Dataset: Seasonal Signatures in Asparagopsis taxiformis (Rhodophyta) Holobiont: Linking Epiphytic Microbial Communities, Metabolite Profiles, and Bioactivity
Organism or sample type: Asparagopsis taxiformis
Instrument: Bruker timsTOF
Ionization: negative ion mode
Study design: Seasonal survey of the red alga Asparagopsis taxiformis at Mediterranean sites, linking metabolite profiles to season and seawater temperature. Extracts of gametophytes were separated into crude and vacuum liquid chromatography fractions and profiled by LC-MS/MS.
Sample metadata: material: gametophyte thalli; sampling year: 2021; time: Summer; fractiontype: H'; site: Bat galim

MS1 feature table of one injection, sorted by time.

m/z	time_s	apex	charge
324.7762	30	9.9e3	-
296.8386	30	9.0e3	-
301.8109	30	8.5e3	-
332.7400	30	7.8e3	-
302.8330	30	7.4e3	-
330.7415	30	6.9e3	-
120.9096	30	6.6e3	-
103.0038	30	6.3e3	-
158.8451	30	6.2e3	-
162.8409	30	6.2e3	-
254.8467	30	6.2e3	-
324.9870	30	5.9e3	-
118.9114	30	5.8e3	-
138.0563	30	5.7e3	-
218.8315	32	4.9e6	1
216.8332	32	1.9e6	1
262.8215	32	1.5e6	1
214.8352	32	9.7e5	1
266.8178	32	8.0e5	-
310.8078	32	3.3e5	-
121.0297	32	8.7e4	1
228.8332	32	4.3e4	-
319.8393	32	2.7e4	-
276.8197	32	2.6e4	-
274.8215	32	2.4e4	-
230.8311	32	2.2e4	-
322.8078	32	2.1e4	-
243.0627	32	1.9e4	-
346.7747	32	1.8e4	-
101.0610	32	1.8e4	-
321.8379	32	1.7e4	-
278.8490	32	1.5e4	-
317.8413	32	1.4e4	-
170.8860	32	1.2e4	-
344.7450	32	1.2e4	-
302.8143	32	9.7e3	-
134.0473	32	8.1e3	-
304.8121	32	8.1e3	-
172.8835	32	8.0e3	-
392.7319	32	6.9e3	-
